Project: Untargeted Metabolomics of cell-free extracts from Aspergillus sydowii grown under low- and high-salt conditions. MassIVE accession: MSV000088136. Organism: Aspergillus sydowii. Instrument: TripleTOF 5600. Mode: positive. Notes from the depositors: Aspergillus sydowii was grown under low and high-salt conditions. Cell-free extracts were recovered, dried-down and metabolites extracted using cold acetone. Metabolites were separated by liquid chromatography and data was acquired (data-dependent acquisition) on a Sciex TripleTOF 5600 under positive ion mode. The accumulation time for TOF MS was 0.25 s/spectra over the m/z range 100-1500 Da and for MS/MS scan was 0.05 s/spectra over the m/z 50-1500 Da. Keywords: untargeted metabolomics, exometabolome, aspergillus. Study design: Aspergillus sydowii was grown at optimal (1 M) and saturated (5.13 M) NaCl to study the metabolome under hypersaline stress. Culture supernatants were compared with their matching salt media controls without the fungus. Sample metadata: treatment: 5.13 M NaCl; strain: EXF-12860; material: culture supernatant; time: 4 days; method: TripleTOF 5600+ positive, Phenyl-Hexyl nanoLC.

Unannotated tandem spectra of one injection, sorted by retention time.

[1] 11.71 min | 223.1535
<pre>
m/z 89.0610: 4
m/z 117.0907: 3
m/z 117.1019: 2
m/z 121.0298: 5
m/z 133.0912: 4
m/z 139.0361: 18
m/z 149.0224: 28
m/z 177.0534: 34
m/z 177.0791: 2
m/z 177.1137: 4
m/z 195.1125: 2
m/z 205.0167: 2
m/z 205.0498: 3
m/z 205.1014: 3
m/z 205.1416: 6
m/z 207.0322: 68
m/z 209.0128: 4
m/z 223.1518: 100
</pre>

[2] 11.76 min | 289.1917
<pre>
m/z 123.1168: 26
m/z 143.0941: 21
m/z 145.0496: 13
m/z 162.0741: 13
m/z 190.1247: 9
m/z 193.1406: 10
m/z 202.1068: 100
m/z 203.1084: 17
m/z 227.1342: 12
m/z 238.9142: 15
m/z 243.1463: 28
m/z 244.1482: 13
m/z 245.1529: 21
m/z 257.1584: 11
m/z 261.1268: 10
m/z 264.1716: 12
m/z 271.1505: 10
m/z 284.1852: 24
</pre>

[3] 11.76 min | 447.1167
<pre>
m/z 147.0646: 6
m/z 207.0326: 7
m/z 208.0366: 4
m/z 215.1202: 6
m/z 261.1221: 34
m/z 326.9742: 6
m/z 338.1195: 4
m/z 341.0144: 12
m/z 342.0124: 14
m/z 343.0175: 100
m/z 361.0269: 3
m/z 365.0492: 9
m/z 365.0696: 6
m/z 383.0698: 26
m/z 401.0270: 9
m/z 401.0867: 7
m/z 429.0805: 6
m/z 431.0797: 22
</pre>

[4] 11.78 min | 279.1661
<pre>
m/z 57.0721: 3
m/z 86.0974: 57
m/z 87.0515: 1
m/z 120.0813: 3
m/z 121.0230: 2
m/z 149.0233: 100
m/z 166.0845: 17
m/z 201.0584: 2
m/z 205.0836: 11
m/z 219.1007: 1
m/z 233.1733: 4
m/z 262.1261: 4
m/z 279.1697: 98
</pre>

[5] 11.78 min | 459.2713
<pre>
m/z 102.0963: 2
m/z 123.1215: 4
m/z 162.0804: 3
m/z 207.0272: 9
m/z 216.1231: 100
m/z 227.1357: 18
m/z 242.1385: 13
m/z 245.1501: 15
m/z 245.1665: 7
m/z 284.1735: 2
m/z 284.1835: 5
m/z 298.2013: 24
</pre>

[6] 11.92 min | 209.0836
<pre>
m/z 120.0792: 12
m/z 121.0274: 17
m/z 135.1144: 16
m/z 139.0395: 56
m/z 149.0617: 17
m/z 153.1364: 33
m/z 163.0353: 72
m/z 163.0720: 21
m/z 163.1209: 31
m/z 166.0864: 39
m/z 167.0656: 23
m/z 168.0365: 10
m/z 181.1331: 100
m/z 190.9418: 10
m/z 191.0301: 8
m/z 191.0647: 11
m/z 191.1174: 34
m/z 209.0801: 71
</pre>

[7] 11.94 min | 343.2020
<pre>
m/z 123.1149: 10
m/z 143.0915: 4
m/z 145.0444: 9
m/z 199.1450: 12
m/z 200.1842: 4
m/z 202.1069: 55
m/z 228.1274: 7
m/z 243.1466: 31
m/z 243.1698: 5
m/z 256.8282: 7
m/z 281.0351: 10
m/z 284.1851: 12
m/z 297.0596: 7
m/z 297.1539: 5
m/z 324.2071: 4
m/z 325.0845: 11
m/z 341.2625: 4
m/z 343.1996: 100
</pre>

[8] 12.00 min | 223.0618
<pre>
m/z 121.0250: 7
m/z 123.1139: 10
m/z 139.0403: 40
m/z 145.0469: 5
m/z 149.0225: 61
m/z 177.0220: 6
m/z 177.0518: 48
m/z 177.0674: 19
m/z 182.0643: 7
m/z 184.1374: 7
m/z 187.1460: 6
m/z 190.1262: 6
m/z 202.1076: 19
m/z 205.0541: 6
m/z 205.0811: 12
m/z 207.0350: 100
m/z 209.0147: 8
m/z 223.0647: 95
</pre>

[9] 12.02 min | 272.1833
<pre>
m/z 123.1170: 31
m/z 138.1229: 23
m/z 143.0936: 24
m/z 170.1480: 30
m/z 184.1349: 23
m/z 190.1249: 43
m/z 193.1365: 82
m/z 202.1054: 100
m/z 212.1159: 16
m/z 218.1479: 25
m/z 223.8189: 53
m/z 230.2141: 26
m/z 234.1787: 15
m/z 245.1532: 37
m/z 251.8399: 58
m/z 254.1408: 27
m/z 265.1695: 25
m/z 270.1879: 18
</pre>

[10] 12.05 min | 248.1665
<pre>
m/z 120.0550: 17
m/z 123.1190: 30
m/z 140.1399: 11
m/z 143.0935: 8
m/z 145.0447: 13
m/z 160.9518: 10
m/z 162.0751: 10
m/z 171.1235: 32
m/z 172.9888: 16
m/z 188.9875: 49
m/z 202.1054: 47
m/z 202.1265: 9
m/z 203.0000: 18
m/z 206.0745: 9
m/z 230.0818: 9
m/z 230.1053: 9
m/z 245.1480: 10
m/z 248.1644: 100
</pre>

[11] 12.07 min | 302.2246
<pre>
m/z 86.0981: 3
m/z 87.1004: 1
m/z 102.0919: 1
m/z 123.1177: 1
m/z 124.1184: 1
m/z 173.0105: 1
m/z 194.1413: 1
m/z 202.1061: 3
m/z 211.0780: 1
m/z 212.0866: 1
m/z 238.1062: 1
m/z 240.0840: 2
m/z 261.1242: 10
m/z 284.1107: 48
m/z 284.1817: 1
m/z 285.1248: 1
m/z 302.2222: 100
</pre>

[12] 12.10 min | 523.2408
<pre>
m/z 120.0803: 3
m/z 121.0816: 2
m/z 234.1295: 2
m/z 261.1228: 75
m/z 262.1267: 100
m/z 263.0875: 2
m/z 263.1307: 70
m/z 280.1040: 3
m/z 283.0470: 1
m/z 285.0521: 3
m/z 288.0865: 12
m/z 315.0379: 4
m/z 315.0588: 2
m/z 440.9847: 2
m/z 451.3511: 8
m/z 468.9809: 9
m/z 487.3347: 4
m/z 505.1311: 2
</pre>

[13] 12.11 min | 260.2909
<pre>
m/z 168.0478: 20
m/z 168.1393: 20
m/z 169.0565: 92
m/z 173.0130: 100
m/z 175.0407: 52
m/z 176.1204: 21
m/z 186.1163: 21
m/z 189.1301: 54
m/z 190.1340: 94
m/z 202.1116: 22
m/z 214.1167: 23
m/z 217.1503: 31
m/z 218.9926: 16
m/z 219.0396: 23
m/z 219.1503: 23
m/z 232.1195: 64
m/z 242.1482: 41
m/z 243.1151: 16
</pre>

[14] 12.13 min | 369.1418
<pre>
m/z 207.0703: 3
m/z 211.1388: 3
m/z 253.9936: 4
m/z 257.2452: 3
m/z 261.1215: 4
m/z 281.1078: 6
m/z 305.0874: 100
m/z 311.0619: 10
m/z 323.0334: 8
m/z 323.0565: 3
m/z 323.0976: 71
m/z 324.0424: 4
m/z 328.0696: 7
m/z 333.1175: 4
m/z 333.1347: 3
m/z 341.1120: 6
m/z 351.1280: 99
m/z 369.1379: 18
</pre>

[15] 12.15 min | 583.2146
<pre>
m/z 184.1689: 5
m/z 202.1098: 4
m/z 216.1245: 17
m/z 285.1778: 4
m/z 298.1996: 4
m/z 325.7246: 6
m/z 334.7285: 9
m/z 375.7668: 10
m/z 391.7448: 4
m/z 426.2721: 6
m/z 432.7843: 13
m/z 476.3173: 23
m/z 485.2862: 8
m/z 499.3023: 5
m/z 533.3337: 12
m/z 565.2010: 100
m/z 567.3646: 7
m/z 583.2122: 15
</pre>

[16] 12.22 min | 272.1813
<pre>
m/z 102.0912: 21
m/z 123.1167: 40
m/z 143.0963: 33
m/z 145.0464: 12
m/z 170.1593: 18
m/z 193.1393: 69
m/z 202.1081: 100
m/z 203.1087: 17
m/z 212.9991: 12
m/z 223.8241: 52
m/z 224.1582: 20
m/z 231.0166: 27
m/z 232.8169: 19
m/z 242.1838: 16
m/z 245.1539: 19
m/z 251.8410: 24
m/z 254.1407: 12
m/z 272.1819: 18
</pre>

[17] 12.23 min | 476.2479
<pre>
m/z 123.1157: 3
m/z 143.0287: 1
m/z 159.0674: 2
m/z 187.0636: 1
m/z 204.0876: 1
m/z 216.1228: 27
m/z 242.1430: 1
m/z 244.1192: 5
m/z 262.1293: 16
m/z 272.0374: 1
m/z 284.6851: 1
m/z 302.0500: 1
m/z 326.1910: 1
m/z 335.2479: 1
m/z 344.2239: 1
m/z 458.2362: 1
m/z 476.2485: 100
</pre>

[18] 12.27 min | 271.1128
<pre>
m/z 123.1175: 9
m/z 143.0954: 9
m/z 183.0501: 7
m/z 184.1355: 4
m/z 193.1380: 4
m/z 202.1077: 29
m/z 212.0098: 6
m/z 213.0452: 6
m/z 216.1191: 4
m/z 227.1339: 4
m/z 228.1215: 3
m/z 229.0898: 9
m/z 229.2167: 12
m/z 230.0175: 18
m/z 243.1492: 5
m/z 245.1536: 5
m/z 253.1924: 3
m/z 271.1154: 100
</pre>

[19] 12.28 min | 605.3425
<pre>
m/z 166.1521: 2
m/z 202.1059: 2
m/z 242.1421: 3
m/z 284.1806: 2
m/z 284.6844: 1
m/z 327.2056: 1
m/z 367.2624: 8
m/z 377.0984: 2
m/z 411.0898: 2
m/z 441.7809: 1
m/z 454.7963: 2
m/z 485.2678: 1
m/z 485.2918: 7
m/z 487.3147: 3
m/z 567.3692: 100
m/z 567.5634: 1
m/z 569.3755: 24
m/z 605.3495: 11
</pre>

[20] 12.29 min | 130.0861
<pre>
m/z 61.0322: 22
m/z 84.0879: 3
m/z 89.0626: 100
</pre>

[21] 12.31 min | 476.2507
<pre>
m/z 123.1176: 3
m/z 159.0582: 1
m/z 187.0598: 1
m/z 204.0891: 1
m/z 205.0782: 1
m/z 216.1244: 14
m/z 222.0977: 1
m/z 244.1233: 7
m/z 255.1731: 1
m/z 262.1292: 33
m/z 265.0503: 1
m/z 270.1344: 1
m/z 293.0440: 1
m/z 345.2503: 1
m/z 388.1438: 1
m/z 440.1391: 1
m/z 458.2217: 1
m/z 476.2509: 100
</pre>

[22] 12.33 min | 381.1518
<pre>
m/z 123.1191: 4
m/z 188.1275: 42
m/z 197.0786: 100
m/z 202.1006: 6
m/z 202.1083: 10
m/z 203.1167: 4
m/z 207.0639: 24
m/z 211.1427: 8
m/z 227.1383: 5
m/z 284.1871: 5
m/z 285.1858: 6
m/z 302.1955: 7
m/z 321.1774: 5
m/z 335.1303: 4
m/z 345.1785: 9
m/z 363.1248: 58
m/z 363.1495: 14
m/z 363.1841: 11
</pre>

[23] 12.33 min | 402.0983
<pre>
m/z 202.1131: 3
m/z 228.0051: 3
m/z 228.0196: 2
m/z 229.0116: 4
m/z 230.0203: 4
m/z 294.0860: 2
m/z 300.0368: 2
m/z 310.0811: 4
m/z 310.1092: 2
m/z 311.0735: 5
m/z 327.2020: 2
m/z 338.0755: 7
m/z 340.0962: 3
m/z 340.1108: 2
m/z 356.0909: 12
m/z 366.0792: 3
m/z 384.0824: 100
m/z 402.0989: 32
</pre>

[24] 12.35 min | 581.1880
<pre>
m/z 213.0435: 26
m/z 223.0219: 3
m/z 231.0380: 1
m/z 231.0522: 5
m/z 231.0830: 2
m/z 371.1583: 7
m/z 371.1773: 1
m/z 379.0510: 2
m/z 379.1004: 16
m/z 379.1179: 9
m/z 379.1385: 3
m/z 389.0743: 3
m/z 389.1210: 2
m/z 397.1203: 100
m/z 407.0941: 9
m/z 407.1269: 5
m/z 434.1346: 1
m/z 545.3328: 2
</pre>

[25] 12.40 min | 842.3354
<pre>
m/z 226.0040: 11
m/z 256.0022: 16
m/z 282.0650: 4
m/z 283.0705: 1
m/z 300.0771: 42
m/z 311.0716: 3
m/z 318.0811: 4
m/z 330.1065: 2
m/z 344.1143: 2
m/z 360.1562: 7
m/z 404.1230: 2
m/z 404.1397: 7
m/z 422.0670: 19
m/z 448.1301: 100
m/z 466.1428: 38
m/z 614.1901: 4
m/z 632.2083: 11
m/z 658.2606: 2
</pre>

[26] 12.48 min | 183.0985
<pre>
m/z 80.9957: 4
m/z 97.9700: 16
m/z 98.9845: 13
m/z 105.0343: 12
m/z 112.9516: 3
m/z 113.9640: 2
m/z 127.0152: 20
m/z 137.0578: 11
m/z 137.9643: 18
m/z 138.9703: 9
m/z 140.9594: 2
m/z 141.9360: 8
m/z 141.9588: 100
m/z 155.0454: 33
m/z 155.0893: 3
m/z 155.9740: 2
m/z 165.0541: 3
m/z 165.0901: 6
</pre>

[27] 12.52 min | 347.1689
<pre>
m/z 123.1165: 9
m/z 143.0950: 9
m/z 145.0495: 4
m/z 184.1351: 5
m/z 190.1267: 3
m/z 193.1382: 8
m/z 202.1062: 35
m/z 216.1244: 7
m/z 227.1398: 3
m/z 228.1258: 4
m/z 245.1489: 6
m/z 284.1873: 8
m/z 284.6853: 9
m/z 302.1958: 9
m/z 324.2180: 4
m/z 334.7317: 3
m/z 345.2377: 5
m/z 347.1676: 100
</pre>

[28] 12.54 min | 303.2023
<pre>
m/z 123.1163: 8
m/z 143.0921: 8
m/z 146.0960: 21
m/z 165.0720: 7
m/z 166.0766: 17
m/z 202.1053: 22
m/z 229.1725: 20
m/z 245.0417: 7
m/z 246.1299: 6
m/z 257.1574: 6
m/z 257.2452: 10
m/z 260.1526: 7
m/z 275.1755: 100
m/z 284.1824: 6
m/z 285.1072: 7
m/z 285.1816: 8
m/z 286.1410: 7
m/z 303.2068: 17
</pre>

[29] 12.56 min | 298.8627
<pre>
m/z 123.1165: 25
m/z 143.0954: 29
m/z 187.0010: 23
m/z 193.1411: 18
m/z 202.1068: 43
m/z 211.0155: 18
m/z 211.1440: 28
m/z 228.1236: 21
m/z 245.1517: 27
m/z 250.1569: 30
m/z 257.0573: 10
m/z 265.1678: 12
m/z 266.8993: 14
m/z 281.0503: 33
m/z 281.1087: 12
m/z 283.0513: 100
m/z 284.1745: 12
m/z 298.8651: 30
</pre>

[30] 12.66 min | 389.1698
<pre>
m/z 123.1208: 8
m/z 149.0418: 11
m/z 207.0285: 24
m/z 216.1355: 14
m/z 223.0628: 27
m/z 227.1196: 14
m/z 245.1279: 25
m/z 255.1109: 39
m/z 281.0486: 12
m/z 285.1841: 8
m/z 301.1406: 15
m/z 302.1980: 14
m/z 343.1525: 25
m/z 343.1702: 16
m/z 353.1470: 15
m/z 371.1068: 8
m/z 371.1294: 11
m/z 389.1728: 100
</pre>
